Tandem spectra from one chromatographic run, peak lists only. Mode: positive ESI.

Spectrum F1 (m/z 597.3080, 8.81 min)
High (over 20%)	103.9104 112.0198 134.9971 144.9049 219.1733 265.9820 309.8828 321.1024 331.1306 336.8948 350.6761 365.0406 436.2584 464.9774 492.8960 535.8286

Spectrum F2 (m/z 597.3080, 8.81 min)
High (over 20%)	387.2774 537.4079 539.3317 578.5270 579.5002 580.4033
Mid (5 to 20%)	219.2541 297.1807 507.6874 523.2979 535.1768 536.3098 538.5936 553.0872 557.8146 560.4427 561.3998 562.5002

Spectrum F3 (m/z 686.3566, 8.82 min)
High (over 20%)	116.0820 117.1123 216.9591 254.1104 326.1331 352.7737 369.0298 391.3671 398.6644 488.2859 496.2807 503.3647 543.6038 580.2318

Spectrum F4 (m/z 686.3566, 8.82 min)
High (over 20%)	496.1896 627.2031 651.4903 668.4160 669.4258
Mid (5 to 20%)	429.1908 431.0873 459.2817 512.1353 585.2728 597.6102 601.1649 623.3535 625.7365 628.3922 630.3246 641.4238 650.2855

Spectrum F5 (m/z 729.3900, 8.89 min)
High (over 20%)	644.2614 669.3698 670.4075 671.4314 711.5077
Mid (5 to 20%)	569.6259 599.3830 609.5142 614.5399 645.1005 672.3332 684.8721 685.6058 691.3250 692.7155 693.4381 710.5032 712.5640

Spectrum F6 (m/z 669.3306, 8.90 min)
High (over 20%)	313.1202 369.1829 557.2064 613.2695 669.3323
Mid (5 to 20%)	181.0262 245.0939 283.1096
Low (up to 5%)	189.0314 501.1441

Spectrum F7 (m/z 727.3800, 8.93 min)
High (over 20%)	573.5206 667.3552 669.4031 709.3441 710.4899
Mid (5 to 20%)	421.1149 471.2184 481.9180 567.3130 597.4007 615.3090 642.3441 651.2888 655.2117 683.4150 691.3094 692.3284 708.2878

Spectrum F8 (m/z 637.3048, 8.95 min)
High (over 20%)	525.1786 581.2405
Mid (5 to 20%)	337.0239 353.1876 393.0863
Low (up to 5%)	469.1171

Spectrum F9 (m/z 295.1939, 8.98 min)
High (over 20%)	235.1721 263.2179 277.1651
Mid (5 to 20%)	123.0709 137.1474 149.1832 157.1076 195.1591 207.2290 221.2092 237.2017 249.1714 252.2575 253.1222 259.2442 267.2461 278.1495
Low (up to 5%)	181.1382

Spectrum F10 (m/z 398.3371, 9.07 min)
High (over 20%)	132.1396 338.2843 339.3009 356.2308 357.2401 380.3536 381.1954
Mid (5 to 20%)	90.0999 133.1030 267.2632 271.2447 309.1760 313.1961 340.1786 341.2025 352.2479 362.1568 366.3195

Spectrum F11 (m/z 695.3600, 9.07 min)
High (over 20%)	637.3414
Mid (5 to 20%)	417.1904 581.2788 613.4055
Low (up to 5%)	353.1883 425.0057

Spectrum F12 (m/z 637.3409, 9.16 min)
High (over 20%)	353.1876 525.2216 581.2832 637.3428
Mid (5 to 20%)	165.0311 241.0626 297.1250
Low (up to 5%)	393.0865 525.1590

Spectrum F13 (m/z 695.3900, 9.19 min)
High (over 20%)	637.3421 695.3942
Mid (5 to 20%)	581.2791
Low (up to 5%)	353.1866

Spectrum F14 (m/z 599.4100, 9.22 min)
High (over 20%)	219.1743 220.1777 221.1808
Mid (5 to 20%)	543.1918

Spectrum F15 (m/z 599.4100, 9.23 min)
High (over 20%)	219.1215 220.1525 221.1328 581.5178 582.3346
Mid (5 to 20%)	525.1096 526.1881 580.5822
Low (up to 5%)	543.1641

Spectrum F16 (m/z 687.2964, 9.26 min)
High (over 20%)	198.9923 331.0861 387.1490 575.1729 631.2355 687.2983
Mid (5 to 20%)	519.1100

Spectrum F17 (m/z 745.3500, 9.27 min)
High (over 20%)	659.7020 660.3928 685.4416 686.4744 687.5214 701.3264 702.5433 709.0256 727.4606 728.6227
Mid (5 to 20%)	459.2709 490.1424 615.3912 617.5128 688.7354 689.5236 692.1503 725.8021

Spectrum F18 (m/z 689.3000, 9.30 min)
High (over 20%)	333.0832 389.1459 576.1761 577.1705 632.2387 633.2338 689.2974
Mid (5 to 20%)	198.9922 200.9891 331.0860 332.0894 387.1489 388.1523 521.1078 575.1740
Low (up to 5%)	520.1132 631.2346

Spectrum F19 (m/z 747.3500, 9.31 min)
High (over 20%)	687.4697 688.3043 729.5964 730.3807
Mid (5 to 20%)	220.8206 381.2540 427.2480 618.4936 632.3241 637.1853 662.9484 664.4227 665.5076 686.4498 689.4361 703.4732 711.2366 739.0262

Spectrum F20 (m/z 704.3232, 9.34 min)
High (over 20%)	687.2700
Mid (5 to 20%)	544.3318 545.2958
Low (up to 5%)	601.4041 631.4691 644.1133 646.5127 657.4890 685.6422

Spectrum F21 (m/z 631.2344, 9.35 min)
High (over 20%)	331.0859 387.1488 519.1098 575.1725 631.2354
Mid (5 to 20%)	198.9922
Low (up to 5%)	239.0468 275.0234

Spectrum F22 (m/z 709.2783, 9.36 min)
High (over 20%)	651.3205 709.2796
Low (up to 5%)	463.1658 678.3512

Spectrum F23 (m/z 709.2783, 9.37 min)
High (over 20%)	651.3082
Mid (5 to 20%)	652.4182 659.3169 678.3680 679.4528
Low (up to 5%)	691.5306

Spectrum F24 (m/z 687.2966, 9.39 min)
High (over 20%)	198.9922 331.0859 387.1487 575.1722 631.2350 687.2975
Mid (5 to 20%)	519.1095
Low (up to 5%)	239.0468

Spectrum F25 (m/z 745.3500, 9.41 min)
High (over 20%)	660.3069 726.9228 727.6329 728.6069
Mid (5 to 20%)	379.1705 504.3600 655.1651 656.5212 659.3378 668.1591 684.9332 685.5610 686.7681 687.6270 701.1178 709.2327 719.6074 734.1744

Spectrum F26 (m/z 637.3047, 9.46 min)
High (over 20%)	637.3049
Mid (5 to 20%)	393.0867 581.2426
Low (up to 5%)	147.1170 260.9924 337.0242 363.1725 394.0903 413.0554 449.1493 469.1177 525.1801

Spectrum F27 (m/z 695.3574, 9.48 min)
High (over 20%)	183.9992 565.3127 635.0552 637.2355 639.3030 651.3598 677.4351
Mid (5 to 20%)	439.1531 457.1152 467.2235 575.2383 621.3309 635.8372 649.3191 659.0257 660.4560 663.3935 676.6878

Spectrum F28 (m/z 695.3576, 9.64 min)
High (over 20%)	439.1873 462.7939 589.7187 601.4747 609.9479 621.3777 635.2919 636.6026 637.3034 639.3228 652.0652 659.2733 677.2333
Mid (5 to 20%)	521.1006 581.4076 607.3229 611.0392 661.0345

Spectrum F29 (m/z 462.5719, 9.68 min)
High (over 20%)	143.0817 145.0717
Mid (5 to 20%)	144.0656 162.0983

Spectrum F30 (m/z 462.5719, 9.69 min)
High (over 20%)	143.1070 145.0472 444.8167
Mid (5 to 20%)	429.6882
Low (up to 5%)	146.0617

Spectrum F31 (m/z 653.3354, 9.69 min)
High (over 20%)	181.0261 369.1826 447.1698
Mid (5 to 20%)	541.1589 597.2164 597.2613 621.3107 653.3439
Low (up to 5%)	267.1508

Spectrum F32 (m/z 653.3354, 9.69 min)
High (over 20%)	369.1671 447.1522 597.2318

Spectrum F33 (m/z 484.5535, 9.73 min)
High (over 20%)	417.6658 418.6839 424.3411 466.3312 467.4336

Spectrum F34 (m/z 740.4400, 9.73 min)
High (over 20%)	369.1826 447.1698
Mid (5 to 20%)	184.0732 216.1226 243.2901 653.3361
Low (up to 5%)	526.4677 597.2708 621.3117

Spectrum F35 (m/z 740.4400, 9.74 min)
High (over 20%)	653.2681
Mid (5 to 20%)	369.1501

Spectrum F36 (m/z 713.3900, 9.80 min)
High (over 20%)	654.4056 655.3525
Mid (5 to 20%)	369.1962 370.1875 653.4834
Low (up to 5%)	371.1281

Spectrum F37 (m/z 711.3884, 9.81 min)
High (over 20%)	369.1827 447.1695
Mid (5 to 20%)	181.0259 621.3077 653.3365

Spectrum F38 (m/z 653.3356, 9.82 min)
High (over 20%)	181.0260 369.1826 447.1698
Mid (5 to 20%)	597.2729 621.3108 653.3358
Low (up to 5%)	267.1505

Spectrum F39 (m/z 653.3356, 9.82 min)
High (over 20%)	369.1259 447.1476 597.1747

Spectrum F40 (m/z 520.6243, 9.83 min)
High (over 20%)	145.0725 275.0230 276.0274 277.0202 309.2786 331.0857 332.0897 333.0829 461.3027
Mid (5 to 20%)	124.9995 133.0860 163.0153 181.1299 184.0732 189.1863 211.8907 239.0460 456.0701

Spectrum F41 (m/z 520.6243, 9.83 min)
High (over 20%)	461.3181 462.5439 503.3319
Mid (5 to 20%)	332.2487 333.0996 465.1678 502.2675
Low (up to 5%)	277.0762 331.1682 460.5331 463.4122 464.1956

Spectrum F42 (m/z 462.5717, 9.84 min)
High (over 20%)	143.0816 145.0717
Mid (5 to 20%)	144.0655 162.0983
Low (up to 5%)	275.0235

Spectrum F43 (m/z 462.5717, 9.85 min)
High (over 20%)	143.0378 145.0494 445.4984
Mid (5 to 20%)	444.3998
Low (up to 5%)	146.0809 274.9962 402.3019

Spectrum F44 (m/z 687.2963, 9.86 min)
High (over 20%)	331.0861 387.1490 575.1729 631.2356 687.2983
Mid (5 to 20%)	198.9923 519.1100

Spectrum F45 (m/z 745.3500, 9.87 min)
High (over 20%)	631.2352 687.2984
Mid (5 to 20%)	342.1021 387.1474 575.1772 745.3450
Low (up to 5%)	161.8855 177.8376 259.2087 265.8148 274.7464 343.9279 539.2867 539.3411 632.2429 669.0735 669.6937 700.6537

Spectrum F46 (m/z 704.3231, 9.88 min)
High (over 20%)	387.1480 575.1727 631.2355 687.2968
Mid (5 to 20%)	133.0854 184.0728 198.9918 331.0854 519.1040 563.1581 564.1559 592.2475 648.2495
Low (up to 5%)	194.8372 389.0829 410.4001 620.2122 693.4225

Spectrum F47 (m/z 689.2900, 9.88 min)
High (over 20%)	389.1462 577.1705 633.2335 689.2972
Mid (5 to 20%)	198.9923 200.9892 333.0833 387.1492 388.1524 521.1080 576.1761 632.2386
Low (up to 5%)	331.0861 332.0893 575.1754

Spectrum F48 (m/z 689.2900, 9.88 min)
High (over 20%)	632.6033 633.2366
Mid (5 to 20%)	577.1883 631.6505
Low (up to 5%)	389.1443

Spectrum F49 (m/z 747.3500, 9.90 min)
High (over 20%)	687.2798 688.3383 689.3212

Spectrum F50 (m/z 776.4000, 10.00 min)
High (over 20%)	689.3322
Mid (5 to 20%)	646.3321 687.4900 688.6044
Low (up to 5%)	633.3387 691.4025 713.4607 716.4013 759.7463

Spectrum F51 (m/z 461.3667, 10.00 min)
High (over 20%)	163.1168 205.1051 206.1112 223.1380 401.3466
Mid (5 to 20%)	162.1106 191.1118 204.0992 400.3406
Low (up to 5%)	133.0840 134.0903 136.1059 163.0950 164.1007 190.1055 192.0959 443.3601

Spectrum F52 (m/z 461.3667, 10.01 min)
High (over 20%)	205.1389 223.1669 428.4414 429.3680
Mid (5 to 20%)	206.1249 222.1684 400.3326 401.3731 442.3952 443.3827
Low (up to 5%)	163.1748

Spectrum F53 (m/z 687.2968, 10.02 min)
High (over 20%)	331.0860 387.1489 575.1727 631.2354 687.2982
Mid (5 to 20%)	198.9922 519.1100

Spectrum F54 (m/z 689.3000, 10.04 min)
High (over 20%)	333.0829 389.1457 577.1700 632.2382 633.2334 689.2968
Mid (5 to 20%)	198.9921 200.9890 387.1487 388.1522 521.1076 576.1760
Low (up to 5%)	239.0464 331.0862 332.0892 520.1136 575.1718 631.2328

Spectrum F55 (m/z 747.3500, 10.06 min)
High (over 20%)	687.3467 688.4116 689.3676
Mid (5 to 20%)	729.6720
Low (up to 5%)	685.3576 691.0308 717.3478

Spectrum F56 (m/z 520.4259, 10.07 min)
High (over 20%)	333.2153 461.3915 462.4109 502.5942 503.3525
Mid (5 to 20%)	275.3452 276.9850 332.1850 438.0677 446.3332 460.2704 463.2112 464.0824 465.1108 475.3140 479.0549 483.9377 488.4548

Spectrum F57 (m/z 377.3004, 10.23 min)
High (over 20%)	85.0513 86.0860 92.0359 132.0111 359.1128 360.2039
Mid (5 to 20%)	87.0320 102.0044 116.0384 135.0591 211.1930 245.1608
Low (up to 5%)	101.0778 123.1542 195.0386 209.2236 317.1775 318.9590

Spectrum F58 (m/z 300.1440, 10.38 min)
High (over 20%)	282.2799 283.1577
Mid (5 to 20%)	240.1053 241.1372 254.2553 283.8384
Low (up to 5%)	154.8828 211.1305 215.0305 225.2274 258.2726

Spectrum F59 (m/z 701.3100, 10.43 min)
High (over 20%)	387.1492 561.1573 589.1885 617.2194 645.2509 701.3135
Mid (5 to 20%)	198.9924 331.0862 673.2822
Low (up to 5%)	505.0939 533.1260

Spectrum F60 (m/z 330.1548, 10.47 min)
High (over 20%)	186.0974 207.0528 270.3389 311.3611 312.2531 313.1654
Mid (5 to 20%)	169.1451 187.2041 245.0704 253.1466 256.3225 267.1649 268.2721 271.2204 272.2378 273.1535 274.2210 295.2106

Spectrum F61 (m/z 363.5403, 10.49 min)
High (over 20%)	90.1262 127.1235 135.8464 144.8834 162.0795 168.9260 169.0934 186.0342 282.1544 303.2056

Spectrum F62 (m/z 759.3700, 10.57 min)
High (over 20%)	701.4349
Mid (5 to 20%)	505.2748 691.4847 699.4701 702.5192 703.4434 740.6302 741.6204
Low (up to 5%)	504.0983 569.4122 635.2467 674.0409 683.7249 700.5482 715.1646 723.3416 727.5519 742.7422

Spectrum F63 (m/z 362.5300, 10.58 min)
High (over 20%)	90.1259 99.0438 108.0949 110.8695 182.8551 198.7658 238.2530 243.1344 266.1769 274.2364 306.0257

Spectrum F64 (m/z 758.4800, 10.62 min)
High (over 20%)	281.0659 505.2553 698.5025 701.4637 702.4573 723.4579 740.5544 741.6445
Mid (5 to 20%)	429.2272 503.3102 568.2419 636.7646 674.0631 684.2058 700.4962 714.0869 726.5165 739.6195

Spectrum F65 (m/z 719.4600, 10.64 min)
High (over 20%)	191.1430 192.1463 607.2368 663.3003
Mid (5 to 20%)	135.0804 193.1494 551.1744
Low (up to 5%)	136.0836 149.0960

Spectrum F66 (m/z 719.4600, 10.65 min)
High (over 20%)	663.3366 702.3813
Mid (5 to 20%)	645.5569 646.4313
Low (up to 5%)	191.1572 607.2834

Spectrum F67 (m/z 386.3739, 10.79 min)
High (over 20%)	326.2622 351.2882 368.3156 369.1658
Mid (5 to 20%)	120.1047 123.1077 141.0463 181.1059 211.2538 256.0198 323.0663 327.2327 328.0302 330.0250 331.1688 341.3286 344.9722 350.2439

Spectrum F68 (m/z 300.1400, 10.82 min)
High (over 20%)	282.3094 283.2620
Mid (5 to 20%)	207.0928 212.1866 222.2380 240.0511 241.0727 245.1177 252.9525 254.0690 255.2368 257.3206 265.1812
Low (up to 5%)	201.0179 243.1375 264.2035 272.2482 281.3189

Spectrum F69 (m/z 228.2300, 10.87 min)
High (over 20%)	88.0740 168.1968 169.1607 170.1870 175.1719 192.1957 193.1539 210.2232 211.1638
Mid (5 to 20%)	116.1374 152.1608 155.1778 164.9239 166.2062 182.0300 183.1583 196.1874 200.1322

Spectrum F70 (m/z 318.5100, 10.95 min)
High (over 20%)	110.1282 127.1567
Mid (5 to 20%)	122.1500 158.1747 202.1681 254.3201

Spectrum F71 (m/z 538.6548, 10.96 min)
High (over 20%)	132.0957 132.1180 146.1115 206.1548
Mid (5 to 20%)	238.1812
Low (up to 5%)	131.1118

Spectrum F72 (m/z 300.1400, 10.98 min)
High (over 20%)	282.3066 283.2588
Mid (5 to 20%)	173.1636 215.2541 225.1301 254.2365 264.2240 265.3022 272.2502
Low (up to 5%)	109.1382 159.1150 202.9897 240.1972 255.2140 268.1873 271.2827

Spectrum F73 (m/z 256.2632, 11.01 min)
High (over 20%)	238.2263 239.1989
Mid (5 to 20%)	115.1553 137.1566 172.0744 196.1581 198.2285 200.1327 210.1921 214.0526 220.1060 221.1819 226.1672
Low (up to 5%)	168.1659 212.2604

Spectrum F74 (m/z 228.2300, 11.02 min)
High (over 20%)	88.1003 168.0410 170.1336 210.1229 211.1648
Mid (5 to 20%)	129.1198 130.1039 132.9293 139.0613 144.1893 149.0927 153.1148 167.2105 169.1700 175.2035 187.1021
Low (up to 5%)	142.1794 150.0908

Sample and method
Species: Homo sapiens
Mass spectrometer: LTQ Velos ETD
Clinical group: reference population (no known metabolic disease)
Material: cerebrospinal fluid
Method: lipidomics LC-MS/MS positive mode
Study: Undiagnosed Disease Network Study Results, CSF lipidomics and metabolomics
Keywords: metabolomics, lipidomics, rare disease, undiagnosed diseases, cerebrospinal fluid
